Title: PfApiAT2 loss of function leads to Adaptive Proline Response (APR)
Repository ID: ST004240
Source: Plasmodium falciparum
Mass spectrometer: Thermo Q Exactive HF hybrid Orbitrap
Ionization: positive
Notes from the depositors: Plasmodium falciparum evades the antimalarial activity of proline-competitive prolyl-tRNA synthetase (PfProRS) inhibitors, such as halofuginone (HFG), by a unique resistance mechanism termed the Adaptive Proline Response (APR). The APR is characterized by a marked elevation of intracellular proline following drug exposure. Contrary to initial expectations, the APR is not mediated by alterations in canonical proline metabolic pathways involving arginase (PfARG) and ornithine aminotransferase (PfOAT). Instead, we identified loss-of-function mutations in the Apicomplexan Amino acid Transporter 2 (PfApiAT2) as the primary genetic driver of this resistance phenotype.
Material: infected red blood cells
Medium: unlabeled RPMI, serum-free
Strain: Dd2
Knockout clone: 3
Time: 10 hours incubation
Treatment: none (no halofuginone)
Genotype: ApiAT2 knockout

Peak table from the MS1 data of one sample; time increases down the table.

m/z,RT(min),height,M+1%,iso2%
187.218,3.78,2.7e5,-,-
123.081,3.79,3.8e5,-,-
123.056,3.81,8.5e5,-,-
186.213,3.82,7.3e5,-,-
187.218,3.82,3.4e5,-,-
186.214,3.83,6.8e5,-,-
186.233,3.83,2.7e5,-,-
719.197,3.86,4.6e5,-,-
700.172,3.87,4.2e5,-,-
187.218,3.87,3.8e5,-,-
699.164,3.87,2.7e5,-,-
717.199,3.88,1.3e6,45,-
186.213,3.88,7.7e5,-,-
187.218,3.89,3.1e5,-,-
662.202,3.89,2.6e5,-,-
666.203,3.89,3.3e5,-,-
187.218,3.92,3.3e5,-,-
214.080,3.93,2.2e5,-,-
655.135,3.93,3.7e5,-,-
89.060,3.93,2.5e5,-,-
671.156,3.94,3.2e5,-,-
618.155,3.94,1.5e6,42,-
83.576,3.95,2.1e5,-,-
74.096,3.95,4.9e5,-,-
654.131,3.96,8.6e5,-,-
186.213,3.97,8.6e5,-,-
669.179,3.98,1.6e6,34,20
651.145,3.98,1.5e6,49,-
74.096,3.98,5.5e5,-,-
614.180,3.98,2.6e5,57,-
194.067,3.99,1.2e6,-,-
656.129,3.99,3.0e5,-,-
717.163,3.99,2.5e5,-,-
214.079,4.00,2.3e5,-,-
151.096,4.01,1.3e6,-,-
187.218,4.01,4.1e5,-,-
664.160,4.01,5.9e5,41,16
186.235,4.01,2.3e5,-,-
618.181,4.02,2.6e5,-,-
146.081,4.02,2.5e5,-,-
184.206,4.05,3.6e5,-,-
83.576,4.05,2.5e5,-,-
80.948,4.06,3.6e5,-,-
214.080,4.09,2.5e5,-,-
214.100,4.09,2.1e5,-,-
121.040,4.09,4.1e5,-,-
166.097,4.09,2.4e5,-,-
186.214,4.10,1.0e6,-,-
139.050,4.10,4.8e5,-,-
125.090,4.10,3.6e5,-,-
80.948,4.12,4.0e5,-,-
187.218,4.12,5.1e5,-,-
214.079,4.13,2.4e5,-,-
74.096,4.16,6.5e5,-,-
186.213,4.17,1.1e6,-,-
703.184,4.17,7.3e5,-,-
705.182,4.17,2.9e5,35,-
684.141,4.17,2.3e5,-,-
186.235,4.17,2.1e5,-,-
214.099,4.18,2.1e5,-,-
186.230,4.18,1.2e6,-,-
704.187,4.18,3.3e5,-,-
685.147,4.18,2.9e5,-,-
214.180,4.18,2.3e5,-,-
186.214,4.18,1.2e6,-,-
686.157,4.18,2.8e5,-,-
648.164,4.19,3.6e5,45,-
653.141,4.19,2.4e5,-,-
74.096,4.20,5.2e5,-,-
186.228,4.21,8.0e5,-,-
713.065,4.22,2.7e5,-,-
214.081,4.23,2.6e5,-,-
186.213,4.25,1.4e6,-,-
497.059,4.25,2.5e5,-,-
186.206,4.27,2.6e5,-,-
214.100,4.27,2.2e5,-,-
186.235,4.28,2.9e5,-,-
186.214,4.28,1.5e6,-,-
214.100,4.31,2.2e5,-,-
499.056,4.32,3.2e5,-,-
214.079,4.32,2.7e5,-,-
651.144,4.32,6.5e5,-,-
298.096,4.32,3.4e5,-,-
133.086,4.32,2.5e5,-,-
669.179,4.32,1.2e6,52,32
614.180,4.32,3.7e5,43,-
186.213,4.33,1.6e6,-,-
187.218,4.33,6.6e5,-,-
186.230,4.33,1.3e6,-,-
652.151,4.33,6.7e5,-,-
74.096,4.33,6.0e5,-,-
618.181,4.33,5.9e5,18,-
217.104,4.33,4.7e5,-,-
83.060,4.34,5.6e5,-,-
80.948,4.34,5.2e5,-,-
336.052,4.34,5.2e5,-,-
314.091,4.34,4.8e5,-,-
149.023,4.34,3.9e5,-,-
342.043,4.34,2.8e5,-,-
285.046,4.34,2.3e5,-,-
177.043,4.34,2.2e5,-,-
179.040,4.34,2.1e5,-,-
715.062,4.34,2.4e5,-,-
89.060,4.34,2.3e5,-,-
654.148,4.35,2.5e5,-,-
107.070,4.35,2.6e5,-,-
196.126,4.36,3.5e5,-,-
214.100,4.37,2.3e5,-,-
186.238,4.37,2.2e5,-,-
711.067,4.38,2.8e5,-,-
83.060,4.41,3.5e5,-,-
550.628,4.41,2.4e5,56,-
160.022,4.43,3.2e5,-,-
214.079,4.45,3.4e5,-,-
214.081,4.47,2.6e5,-,-
197.173,4.47,2.2e5,-,-
335.292,4.47,2.8e5,-,-
86.095,4.49,3.5e5,-,-
216.095,4.49,2.3e5,-,-
186.204,4.49,3.1e5,-,-
83.576,4.50,5.6e5,-,-
214.100,4.52,3.0e5,-,-
284.346,4.52,2.7e5,-,-
86.095,4.53,4.8e5,-,-
262.180,4.53,2.2e5,-,-
187.218,4.54,1.0e6,-,-
158.096,4.54,2.3e5,-,-
522.597,4.55,3.0e5,-,-
186.240,4.55,2.5e5,-,-
187.218,4.56,1.2e6,-,-
214.100,4.56,3.2e5,-,-
130.050,4.58,5.0e5,-,-
190.071,4.58,4.8e5,-,-
187.218,4.60,1.1e6,-,-
139.050,4.60,1.1e6,-,-
501.053,4.60,2.7e5,-,-
320.294,4.60,2.2e5,-,-
86.096,4.61,6.5e5,-,-
217.088,4.61,2.8e5,-,-
170.154,4.62,3.8e5,-,-
316.284,4.62,2.3e5,-,-
187.218,4.62,1.2e6,-,-
448.050,4.62,3.4e5,-,-
186.237,4.63,3.9e5,-,-
149.023,4.63,3.2e5,-,-
499.056,4.63,2.8e5,-,-
179.041,4.63,2.6e5,-,-
220.081,4.63,2.4e5,-,-
363.344,4.63,2.3e5,-,-
391.053,4.63,2.3e5,-,-
159.030,4.64,4.8e5,-,-
215.089,4.64,2.7e5,-,-
83.576,4.65,9.5e5,-,-
212.074,4.65,3.1e5,-,-
216.095,4.65,2.5e5,-,-
326.377,4.65,2.3e5,-,-
362.341,4.65,7.2e5,-,-
118.065,4.66,1.1e6,-,-
337.320,4.66,8.0e5,-,-
368.270,4.66,3.1e5,-,-
242.284,4.66,9.2e5,-,-
186.244,4.66,2.7e5,-,-
348.325,4.67,2.7e5,-,-
187.218,4.67,1.3e6,12,-
186.235,4.67,5.9e5,-,-
110.020,4.67,4.0e5,-,-
83.576,4.68,1.1e6,-,-
601.518,4.68,7.9e5,41,-
298.346,4.68,4.8e5,-,-
284.347,4.68,4.5e5,-,-
599.502,4.68,4.4e5,-,-
83.827,4.68,3.0e5,-,-
333.618,4.68,2.9e5,-,-
335.008,4.68,2.6e5,-,-
186.290,4.68,2.4e5,-,-
360.362,4.68,1.4e6,23,-
351.308,4.69,2.2e5,-,-
270.315,4.70,6.0e5,-,-
603.533,4.70,5.2e5,53,-
77.038,4.70,2.1e5,-,-
186.238,4.70,5.3e5,-,-
334.277,4.70,4.7e5,-,-
320.294,4.70,2.8e5,-,-
256.299,4.71,3.3e5,-,-
715.061,4.71,2.7e5,-,-
575.502,4.71,2.2e5,-,-
306.278,4.73,2.4e5,-,-
409.409,4.73,1.1e6,-,-
350.305,4.73,9.7e5,26,-
200.237,4.73,6.8e5,-,-
142.159,4.73,4.6e5,-,-
286.273,4.73,3.8e5,-,-
359.305,4.73,3.5e5,-,-
618.180,4.73,3.0e5,-,-
393.049,4.73,2.8e5,-,-
100.111,4.73,2.5e5,-,-
330.300,4.74,9.3e5,32,-
368.424,4.74,6.6e5,32,-
328.320,4.74,4.0e5,-,-
314.305,4.74,2.8e5,-,-
316.284,4.74,2.1e5,-,-
577.518,4.75,2.1e5,-,-
186.512,4.75,6.1e5,-,-
185.934,4.75,6.1e5,-,-
128.143,4.75,5.8e5,-,-
216.096,4.75,2.6e5,-,-
86.096,4.76,1.1e6,-,-
349.292,4.76,4.9e5,-,-
98.512,4.76,4.4e5,-,-
184.206,4.76,3.8e5,-,-
499.056,4.76,2.8e5,-,-
410.412,4.76,3.9e5,-,-
408.415,4.77,1.2e6,-,-
342.043,4.77,3.0e5,-,-
430.388,4.77,2.6e5,-,-
172.956,4.77,2.3e5,-,-
214.079,4.78,3.2e5,-,-
244.263,4.78,1.2e6,18,-
446.053,4.78,6.3e5,-,-
186.242,4.78,4.6e5,-,-
336.052,4.78,4.6e5,-,-
234.221,4.78,3.5e5,-,-
711.067,4.78,3.2e5,-,-
130.154,4.78,2.5e5,-,-
501.053,4.78,2.3e5,-,-
285.046,4.78,2.1e5,-,-
177.044,4.78,2.1e5,-,-
358.367,4.79,5.8e5,-,-
230.247,4.79,6.7e5,19,-
359.371,4.79,2.5e5,-,-
130.154,4.81,3.1e5,-,-
144.138,4.81,2.4e5,-,-
228.268,4.81,1.1e6,-,-
317.324,4.81,8.2e5,-,-
218.211,4.81,5.8e5,-,-
312.362,4.81,3.4e5,-,-
144.174,4.81,3.1e5,-,-
381.253,4.81,2.7e5,-,-
74.096,4.82,1.4e6,-,-
200.201,4.82,1.1e6,-,-
83.060,4.82,6.3e5,-,-
367.237,4.82,4.2e5,26,-
71.081,4.82,4.1e5,-,-
214.253,4.82,3.0e5,-,-
274.274,4.82,3.0e5,-,-
261.130,4.82,2.9e5,-,-
209.201,4.82,2.3e5,-,-
116.034,4.82,1.0e6,-,-
239.149,4.82,7.3e5,-,-
651.144,4.82,3.8e5,57,35
338.341,4.82,3.0e5,-,-
74.024,4.82,2.9e5,-,-
178.054,4.83,3.9e5,21,-
444.056,4.83,4.4e5,-,-
182.190,4.83,3.1e5,-,-
299.313,4.84,2.8e5,-,-
214.100,4.84,2.6e5,-,-
98.512,4.84,9.5e5,-,-
172.956,4.84,3.4e5,-,-
110.020,4.84,3.1e5,-,-
203.931,4.84,2.4e5,-,-
121.966,4.84,2.2e5,-,-
88.039,4.85,1.4e6,-,-
116.034,4.85,1.4e6,5,-
102.128,4.85,6.0e5,-,-
103.956,4.85,2.1e5,-,-
74.024,4.86,4.6e5,-,-
298.310,4.87,1.4e6,-,-
230.140,4.87,1.2e6,-,-
164.056,4.87,8.5e5,-,-
131.045,4.87,4.4e5,-,-
199.032,4.87,3.1e5,-,-
137.040,4.87,3.0e5,-,-
158.096,4.88,5.5e5,12,-
74.024,4.88,2.8e5,-,-
74.096,4.89,1.4e6,-,-
138.043,4.89,1.1e6,-,-
83.060,4.89,5.5e5,-,-
98.512,4.89,6.6e5,-,-
144.138,4.89,2.9e5,-,-
172.956,4.89,2.8e5,-,-
104.107,4.89,2.5e5,-,-
110.020,4.89,2.4e5,-,-
102.128,4.91,9.1e5,-,-
146.154,4.91,6.4e5,-,-
138.042,4.91,1.2e6,-,-
119.035,4.91,3.2e5,-,-
109.084,4.91,6.6e5,-,-
110.035,4.91,2.6e5,-,-
175.071,4.92,9.5e5,-,-
138.042,4.93,1.1e6,8,-
102.128,4.94,1.0e6,7,-
189.087,4.94,2.8e5,-,-
142.122,4.95,2.5e5,10,-
74.096,4.95,1.3e6,-,-
300.325,4.95,3.1e5,-,-
338.049,4.95,7.6e5,-,-
713.065,4.95,3.0e5,-,-
111.092,4.95,2.3e5,-,-
109.084,4.96,6.6e5,-,-
165.113,4.96,8.4e5,-,-
118.065,4.96,7.4e5,-,-
119.104,5.00,2.6e5,-,-
134.045,5.00,4.6e5,-,-
74.096,5.02,1.4e6,-,-
340.047,5.03,6.3e5,-,-
109.084,5.03,5.6e5,-,-
83.060,5.04,6.1e5,-,-
742.537,5.05,4.3e5,48,21
740.521,5.05,2.5e5,39,-
214.085,5.06,5.0e5,-,-
80.948,5.06,3.6e5,-,-
714.505,5.07,2.2e5,-,-
101.071,5.07,5.6e5,-,-
718.536,5.08,3.8e5,37,-
690.504,5.08,3.4e5,46,-
651.533,5.08,1.1e6,48,-
147.076,5.08,8.1e5,-,-
799.545,5.08,5.0e5,-,-
125.090,5.08,4.6e5,-,-
692.520,5.08,4.6e5,46,12
624.505,5.08,4.4e5,-,-
649.517,5.08,2.1e5,41,-
798.533,5.09,3.8e5,-,-
657.523,5.09,3.6e5,44,38
655.507,5.09,3.5e5,42,-
629.549,5.10,1.4e6,51,15
164.092,5.10,1.1e6,8,-
623.502,5.10,9.7e5,-,-
629.490,5.10,5.9e5,35,28
765.547,5.10,4.0e5,-,-
173.021,5.10,3.8e5,-,-
150.076,5.10,3.3e5,-,-
613.517,5.10,2.2e5,44,-
339.289,5.10,1.6e6,21,-
549.488,5.10,1.5e6,42,-
749.531,5.10,1.4e6,45,16
597.487,5.10,1.3e6,42,-
589.519,5.10,1.2e6,35,-
777.562,5.10,1.1e6,40,15
773.530,5.10,9.1e5,45,-
563.502,5.10,8.2e5,47,12
797.529,5.10,7.9e5,-,-
771.514,5.10,7.9e5,43,-
788.541,5.10,7.8e5,39,-
261.036,5.10,5.9e5,-,-
337.273,5.10,4.4e5,28,-
495.405,5.10,3.8e5,35,-
591.500,5.10,3.6e5,32,-
493.292,5.10,3.5e5,24,-
795.514,5.10,3.2e5,47,-
762.526,5.10,3.0e5,-,-
341.304,5.10,2.9e5,29,-
587.503,5.10,2.9e5,47,-
617.549,5.10,2.6e5,55,-
619.565,5.10,2.6e5,39,-
786.526,5.10,2.3e5,-,-
475.281,5.10,2.3e5,35,-
547.471,5.10,2.1e5,44,-
147.076,5.10,1.2e6,5,-
227.033,5.10,7.8e5,-,-
747.515,5.10,5.2e5,59,-
493.388,5.10,4.8e5,30,-
313.273,5.10,4.0e5,19,-
769.499,5.10,3.0e5,48,-
449.148,5.11,8.3e5,16,-
764.541,5.11,8.0e5,-,-
466.175,5.11,5.7e5,25,-
467.372,5.11,5.3e5,33,-
134.045,5.11,4.7e5,-,-
711.200,5.12,8.8e5,42,39
667.184,5.12,2.4e5,35,-
614.180,5.13,9.8e5,39,-
653.156,5.13,4.6e5,-,-
268.104,5.13,7.9e5,14,-
695.214,5.14,4.4e5,-,-
223.988,5.14,3.3e5,-,-
77.467,5.14,2.7e5,-,-
100.076,5.14,2.7e5,-,-
676.131,5.14,2.3e5,49,-
652.150,5.14,1.3e6,-,-
654.148,5.14,4.2e5,-,-
666.132,5.14,2.8e5,64,31
250.987,5.15,5.7e5,-,-
483.376,5.15,3.2e5,52,-
674.134,5.15,7.2e5,36,-
146.081,5.17,4.7e5,-,-
98.512,5.17,3.2e5,-,-
214.100,5.18,2.5e5,-,-
195.123,5.18,2.7e5,-,-
118.065,5.19,8.4e5,-,-
141.958,5.19,7.3e5,-,-
172.956,5.19,4.9e5,-,-
123.081,5.19,4.7e5,-,-
131.930,5.19,3.2e5,-,-
239.148,5.19,2.6e5,-,-
182.985,5.20,1.1e6,6,17
159.969,5.20,3.9e5,-,-
228.195,5.20,2.7e5,-,-
100.076,5.21,3.0e5,-,-
